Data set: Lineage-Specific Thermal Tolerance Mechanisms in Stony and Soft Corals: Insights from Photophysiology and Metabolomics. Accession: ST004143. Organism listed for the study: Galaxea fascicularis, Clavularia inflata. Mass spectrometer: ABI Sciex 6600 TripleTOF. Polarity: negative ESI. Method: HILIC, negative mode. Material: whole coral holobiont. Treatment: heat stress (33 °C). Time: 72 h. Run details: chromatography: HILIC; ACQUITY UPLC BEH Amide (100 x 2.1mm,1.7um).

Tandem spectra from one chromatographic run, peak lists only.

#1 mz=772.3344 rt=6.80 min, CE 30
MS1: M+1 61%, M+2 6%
strong (>30%): 754.3171 772.3336
weak (<5%): 451.2151 469.2188 597.2839 677.2739 736.3181 754.3884 763.3638 769.8543

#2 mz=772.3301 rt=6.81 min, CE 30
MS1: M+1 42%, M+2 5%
strong (>30%): 754.3205 772.3322
weak (<5%): 451.2050 451.2224 469.2281 579.2734 597.2884 674.6379 736.3146 769.8796

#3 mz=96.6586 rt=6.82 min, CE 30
strong (>30%): 79.9587

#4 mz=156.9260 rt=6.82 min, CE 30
strong (>30%): 59.0157 76.9659 76.9741

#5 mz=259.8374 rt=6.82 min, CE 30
strong (>30%): 179.8830
weak (<5%): 99.9249 115.9193

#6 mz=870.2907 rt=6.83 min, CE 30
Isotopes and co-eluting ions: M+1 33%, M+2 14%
strong (>30%): 772.3259 772.3511

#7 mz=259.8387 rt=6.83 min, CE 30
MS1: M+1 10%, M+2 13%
strong (>30%): 179.8828
weak (<5%): 99.9268 115.9249

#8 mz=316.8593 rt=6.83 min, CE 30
strong (>30%): 218.8982
medium (5-30%): 96.9603 98.9582 136.9402 138.9398 216.8991 236.8760

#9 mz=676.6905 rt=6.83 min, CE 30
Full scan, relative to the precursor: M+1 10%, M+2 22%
strong (>30%): 480.7560 480.7787 578.7119 578.7449
medium (5-30%): 456.7809 480.7339 576.7101

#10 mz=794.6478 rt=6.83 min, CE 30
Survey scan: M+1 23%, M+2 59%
strong (>30%): 598.6950 598.7171 598.7448 696.6729
medium (5-30%): 500.7448 696.7028

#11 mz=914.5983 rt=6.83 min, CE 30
strong (>30%): 718.6498 718.6895

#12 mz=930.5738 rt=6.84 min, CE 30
strong (>30%): 734.6090 734.6599 832.6257
medium (5-30%): 832.5884

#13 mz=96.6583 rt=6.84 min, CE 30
strong (>30%): 79.9580

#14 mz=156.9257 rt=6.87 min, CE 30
strong (>30%): 59.0139 76.9735
medium (5-30%): 61.0213 116.9502
weak (<5%): 138.9371

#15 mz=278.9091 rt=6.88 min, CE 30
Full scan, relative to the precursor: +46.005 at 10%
strong (>30%): 260.8616
medium (5-30%): 78.9606 238.1303
weak (<5%): 146.9299 260.9196

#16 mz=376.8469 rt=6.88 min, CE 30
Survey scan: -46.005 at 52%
strong (>30%): 116.9279 358.8453
medium (5-30%): 96.9582 98.9519

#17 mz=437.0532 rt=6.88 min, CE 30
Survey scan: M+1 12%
strong (>30%): 96.9611
medium (5-30%): 159.0073 159.0179

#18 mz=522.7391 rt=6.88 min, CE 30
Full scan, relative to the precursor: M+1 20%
strong (>30%): 238.8911 402.8025
medium (5-30%): 402.7791 442.7742 442.8002 504.7427
weak (<5%): 96.9575

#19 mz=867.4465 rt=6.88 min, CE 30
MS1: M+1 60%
strong (>30%): 867.4474
medium (5-30%): 849.4226

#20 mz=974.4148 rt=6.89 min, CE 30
strong (>30%): 974.4057
medium (5-30%): 956.4465

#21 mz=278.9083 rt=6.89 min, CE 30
strong (>30%): 260.8600
medium (5-30%): 260.9185
weak (<5%): 78.9594

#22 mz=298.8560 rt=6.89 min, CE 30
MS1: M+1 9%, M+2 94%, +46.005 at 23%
strong (>30%): 280.8489
weak (<5%): 78.9618

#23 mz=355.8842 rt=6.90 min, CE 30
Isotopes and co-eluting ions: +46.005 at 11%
strong (>30%): 279.0450

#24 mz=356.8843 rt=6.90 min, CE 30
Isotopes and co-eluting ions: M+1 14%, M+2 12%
strong (>30%): 96.9610 260.8686
medium (5-30%): 59.0140 158.9304

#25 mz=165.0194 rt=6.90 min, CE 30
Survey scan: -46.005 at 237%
strong (>30%): 77.0390

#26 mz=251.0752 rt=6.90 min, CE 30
strong (>30%): 78.9587

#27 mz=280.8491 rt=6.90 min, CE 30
strong (>30%): 262.8607
medium (5-30%): 78.9568 280.8498
weak (<5%): 96.9616

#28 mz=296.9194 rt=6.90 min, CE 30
strong (>30%): 96.9598 174.9345
medium (5-30%): 198.9498

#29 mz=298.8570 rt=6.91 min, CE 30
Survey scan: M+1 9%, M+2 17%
strong (>30%): 280.8480
medium (5-30%): 298.8564
weak (<5%): 78.9592

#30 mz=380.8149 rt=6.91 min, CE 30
strong (>30%): 260.8651 300.8597
medium (5-30%): 158.9250 282.8506

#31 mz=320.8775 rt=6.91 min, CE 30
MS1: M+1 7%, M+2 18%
strong (>30%): 260.8618
weak (<5%): 158.9252 240.8665 304.8156

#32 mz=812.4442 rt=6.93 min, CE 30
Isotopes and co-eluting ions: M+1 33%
strong (>30%): 812.4430
medium (5-30%): 238.8913
weak (<5%): 238.9076 723.6533

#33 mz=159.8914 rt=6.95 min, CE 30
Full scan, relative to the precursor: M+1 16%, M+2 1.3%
strong (>30%): 99.9266

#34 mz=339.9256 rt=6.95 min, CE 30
strong (>30%): 248.9755

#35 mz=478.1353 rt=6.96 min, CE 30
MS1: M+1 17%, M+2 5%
strong (>30%): 61.9891

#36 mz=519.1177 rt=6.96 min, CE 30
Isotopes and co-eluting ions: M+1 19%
strong (>30%): 483.1081
medium (5-30%): 202.9959 437.1071

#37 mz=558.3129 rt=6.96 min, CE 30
strong (>30%): 514.2911 558.3144
weak (<5%): 142.0189

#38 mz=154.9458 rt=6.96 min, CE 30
strong (>30%): 59.0146
medium (5-30%): 76.9676 136.9354
weak (<5%): 76.9774

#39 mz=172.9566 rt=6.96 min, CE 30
strong (>30%): 136.9367
weak (<5%): 76.9706 154.9453

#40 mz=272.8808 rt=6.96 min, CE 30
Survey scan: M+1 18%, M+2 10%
strong (>30%): 116.9286

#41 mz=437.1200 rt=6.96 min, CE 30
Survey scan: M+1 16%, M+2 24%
strong (>30%): 257.0602 437.1207
medium (5-30%): 243.0440

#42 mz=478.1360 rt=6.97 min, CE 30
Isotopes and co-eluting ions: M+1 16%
strong (>30%): 61.9886

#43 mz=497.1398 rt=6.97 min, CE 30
strong (>30%): 437.1257
medium (5-30%): 80.9202 415.1368 437.0999

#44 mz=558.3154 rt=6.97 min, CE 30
strong (>30%): 514.2881 558.3157
medium (5-30%): 272.1735 442.8748 457.2774 514.3091

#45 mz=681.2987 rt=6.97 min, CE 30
strong (>30%): 265.1405 265.1561 681.2891
medium (5-30%): 473.5459

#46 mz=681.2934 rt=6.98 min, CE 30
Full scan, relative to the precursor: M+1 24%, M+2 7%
strong (>30%): 265.1459
weak (<5%): 141.0218 154.0573 265.1997

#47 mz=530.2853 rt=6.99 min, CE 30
strong (>30%): 500.2771 530.2885
medium (5-30%): 141.0228 145.0946 265.1475 322.8439 395.1823 511.8774
weak (<5%): 43.0009 512.2521

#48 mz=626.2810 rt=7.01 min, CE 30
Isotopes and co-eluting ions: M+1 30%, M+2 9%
strong (>30%): 626.2856
medium (5-30%): 381.1940 399.1863 399.2000
weak (<5%): 59.0138 141.0168 546.3380 608.2395 608.2645 608.2904

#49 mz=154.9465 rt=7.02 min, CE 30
strong (>30%): 59.0143
medium (5-30%): 76.9700 136.9380

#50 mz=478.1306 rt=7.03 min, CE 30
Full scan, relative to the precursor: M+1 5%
strong (>30%): 61.9890
weak (<5%): 59.0158 141.0129

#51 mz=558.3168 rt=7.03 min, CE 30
strong (>30%): 514.2982 558.3206
medium (5-30%): 272.1766 457.2736
weak (<5%): 59.0173 255.1507

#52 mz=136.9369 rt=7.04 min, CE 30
strong (>30%): 76.9711 118.9519 136.9389
medium (5-30%): 41.9969 66.0073 79.9564 108.0191
weak (<5%): 65.9976

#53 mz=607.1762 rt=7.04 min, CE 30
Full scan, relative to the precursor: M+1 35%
strong (>30%): 61.9885 265.1479
medium (5-30%): 59.0161

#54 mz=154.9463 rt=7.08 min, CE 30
strong (>30%): 59.0143
medium (5-30%): 76.9705
weak (<5%): 136.9388

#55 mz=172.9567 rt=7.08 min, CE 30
strong (>30%): 136.9370
medium (5-30%): 76.9699 154.9470

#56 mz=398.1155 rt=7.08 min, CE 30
strong (>30%): 61.9891 128.0332 361.8766
medium (5-30%): 59.0141 298.0213

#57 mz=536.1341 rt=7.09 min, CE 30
strong (>30%): 536.1324
medium (5-30%): 152.9934 517.9669
weak (<5%): 61.9872 141.0144 153.0058 444.1147

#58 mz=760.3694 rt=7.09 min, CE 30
strong (>30%): 760.3704
medium (5-30%): 742.4041
weak (<5%): 141.0119 145.0632

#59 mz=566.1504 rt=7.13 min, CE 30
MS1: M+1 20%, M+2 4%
strong (>30%): 61.9890
weak (<5%): 503.1360

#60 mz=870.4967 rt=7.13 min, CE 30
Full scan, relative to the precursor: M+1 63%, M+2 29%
strong (>30%): 870.5007
weak (<5%): 826.4726

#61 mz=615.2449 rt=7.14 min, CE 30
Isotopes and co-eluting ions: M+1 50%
strong (>30%): 615.2473
medium (5-30%): 61.9872 141.0161
weak (<5%): 598.2157

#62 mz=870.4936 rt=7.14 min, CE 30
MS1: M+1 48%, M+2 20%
strong (>30%): 870.5065
medium (5-30%): 826.4814
weak (<5%): 867.7395

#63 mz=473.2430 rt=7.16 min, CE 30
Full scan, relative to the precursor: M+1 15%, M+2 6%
strong (>30%): 429.2194
medium (5-30%): 173.1054 308.9551 387.1973 412.2020 429.1944 443.2358 443.2578
weak (<5%): 347.8605 429.2537

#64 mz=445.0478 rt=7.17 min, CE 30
strong (>30%): 78.9599 201.9679 272.9518 322.0408 383.9994 445.0457
medium (5-30%): 141.0149 382.8681 401.1815 402.0697

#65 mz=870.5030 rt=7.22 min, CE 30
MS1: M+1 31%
strong (>30%): 870.5082
medium (5-30%): 826.4856
weak (<5%): 746.8278 826.5139 826.7156

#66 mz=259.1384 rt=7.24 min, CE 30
strong (>30%): 59.0146 145.0985 159.0187 196.9251 199.1676 240.9123
medium (5-30%): 116.9476 158.9657 180.9835 198.9518

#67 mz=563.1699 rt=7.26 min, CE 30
strong (>30%): 161.0446 179.0550 383.1208
medium (5-30%): 97.0264 101.0221 115.0366 143.0355 263.0740 281.0901 471.9442

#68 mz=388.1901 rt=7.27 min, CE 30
strong (>30%): 344.1965
medium (5-30%): 59.0145 127.0505 131.0838 145.0977 215.1556 230.1225 344.1569 358.1737 358.2054

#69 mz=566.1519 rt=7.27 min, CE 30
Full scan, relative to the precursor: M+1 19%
strong (>30%): 61.9890
weak (<5%): 59.0162 141.0117 161.0455

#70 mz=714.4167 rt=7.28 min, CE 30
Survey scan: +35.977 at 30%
strong (>30%): 714.4195
weak (<5%): 59.0131 141.0175 242.1482 594.1442 624.4525 643.2918 652.3452 652.8102 661.7522

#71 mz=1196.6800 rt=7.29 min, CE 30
strong (>30%): 1196.6757
weak (<5%): 1192.9229

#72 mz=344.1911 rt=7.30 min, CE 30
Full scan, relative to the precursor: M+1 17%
strong (>30%): 145.0975 172.1453 223.1494 223.8485 226.0584 226.2734 227.2124 261.8561
medium (5-30%): 222.9791 229.1631

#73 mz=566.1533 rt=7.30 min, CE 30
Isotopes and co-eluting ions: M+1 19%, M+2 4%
strong (>30%): 61.9888
medium (5-30%): 566.1519

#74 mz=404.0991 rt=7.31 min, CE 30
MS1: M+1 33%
strong (>30%): 61.9893

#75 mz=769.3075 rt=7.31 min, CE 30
strong (>30%): 265.1451
medium (5-30%): 769.3168
weak (<5%): 141.0232

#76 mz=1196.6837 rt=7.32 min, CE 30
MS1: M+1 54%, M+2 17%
strong (>30%): 1196.6836

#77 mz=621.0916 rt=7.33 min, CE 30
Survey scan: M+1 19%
strong (>30%): 116.9281
weak (<5%): 61.9906 577.2654

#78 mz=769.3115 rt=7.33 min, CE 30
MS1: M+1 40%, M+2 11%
strong (>30%): 265.1458
weak (<5%): 141.0150 264.3088 769.3162

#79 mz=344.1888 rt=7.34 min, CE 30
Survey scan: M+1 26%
strong (>30%): 87.0602 88.0407 158.9250 167.0798
medium (5-30%): 127.0473

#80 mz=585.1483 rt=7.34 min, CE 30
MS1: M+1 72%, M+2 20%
strong (>30%): 80.9171 405.0844 465.1091
medium (5-30%): 59.0156 125.0245 143.0345 161.0407 405.0981 405.1176

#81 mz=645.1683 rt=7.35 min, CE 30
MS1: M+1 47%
strong (>30%): 383.1143 405.0894 465.1101
medium (5-30%): 61.9871 141.0167 143.0325 465.0927
weak (<5%): 59.0162

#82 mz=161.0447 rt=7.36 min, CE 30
strong (>30%): 59.0158

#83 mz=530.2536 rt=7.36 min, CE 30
strong (>30%): 512.2463 530.2580
medium (5-30%): 256.1238 313.1368 512.2558
weak (<5%): 61.9860

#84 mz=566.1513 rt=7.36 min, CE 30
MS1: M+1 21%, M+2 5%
strong (>30%): 61.9888
weak (<5%): 566.1545

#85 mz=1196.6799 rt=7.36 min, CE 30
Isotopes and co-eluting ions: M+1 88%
strong (>30%): 1196.6859
weak (<5%): 1196.8169

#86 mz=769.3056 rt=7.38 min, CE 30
strong (>30%): 265.1459
medium (5-30%): 769.3063
weak (<5%): 264.3036 265.2638 623.2808 675.3685 688.9182 707.0096

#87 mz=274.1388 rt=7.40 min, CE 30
strong (>30%): 116.9315 117.9284 145.0977 159.8937
medium (5-30%): 99.9253 127.0496 128.0365 145.0613 177.9046 212.1426

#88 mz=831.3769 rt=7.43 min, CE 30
strong (>30%): 831.3829
medium (5-30%): 813.3574
weak (<5%): 141.0153 542.2425 707.8569 813.3878

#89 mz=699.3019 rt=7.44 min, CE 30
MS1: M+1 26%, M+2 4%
strong (>30%): 699.2990
medium (5-30%): 681.2682 681.3100
weak (<5%): 141.0185 681.3494

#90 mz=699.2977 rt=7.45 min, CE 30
strong (>30%): 681.2915 699.3064
weak (<5%): 59.0125 141.0153 439.1852 456.2156 492.2263 639.3021 650.2538 681.2602

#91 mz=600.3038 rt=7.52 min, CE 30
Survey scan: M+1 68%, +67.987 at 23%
strong (>30%): 600.3105
medium (5-30%): 357.1872 583.2943
weak (<5%): 59.0127 141.0182 229.1299 340.1614 454.1946 538.2815 556.8237

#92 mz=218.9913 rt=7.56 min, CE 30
strong (>30%): 59.0153 130.9509
medium (5-30%): 61.9899 116.9529 131.0032 134.9426 156.9422 157.0222 158.9810 174.9587

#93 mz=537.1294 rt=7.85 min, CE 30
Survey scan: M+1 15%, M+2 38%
strong (>30%): 537.1323
medium (5-30%): 128.0338 261.0449 279.0629 390.0934 408.1068 454.9032 475.1375 519.1237
weak (<5%): 339.1660

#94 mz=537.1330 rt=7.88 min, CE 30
strong (>30%): 537.1347
medium (5-30%): 279.0598 408.0945 475.1399 500.8140 519.1185
weak (<5%): 59.0167 227.2371 475.1131 518.7944

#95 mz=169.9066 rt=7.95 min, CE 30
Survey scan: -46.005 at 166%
strong (>30%): 78.9596

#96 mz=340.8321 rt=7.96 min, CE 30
strong (>30%): 238.8914
medium (5-30%): 158.9257 260.8621 340.8272
weak (<5%): 214.9742 220.8886 249.9854 322.8871

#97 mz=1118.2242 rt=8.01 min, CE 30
strong (>30%): 1118.2106 1118.2380
medium (5-30%): 1038.2739
weak (<5%): 223.0437 224.1463 1003.2568 1015.4525 1047.9791 1069.3220 1091.8026

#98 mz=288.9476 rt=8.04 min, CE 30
strong (>30%): 114.9356 198.9533 232.9281
medium (5-30%): 42.9991 120.9766 166.9461 234.9246
weak (<5%): 100.9764 214.9004

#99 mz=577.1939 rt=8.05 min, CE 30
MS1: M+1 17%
strong (>30%): 415.1474 577.1890
medium (5-30%): 141.0183 383.1168 415.1314 415.1691 517.8191
weak (<5%): 59.0151 179.0557 397.1328

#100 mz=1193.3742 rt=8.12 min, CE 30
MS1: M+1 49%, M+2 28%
strong (>30%): 1133.3661
weak (<5%): 1065.2172 1067.5583 1068.1665 1133.2906 1133.5295
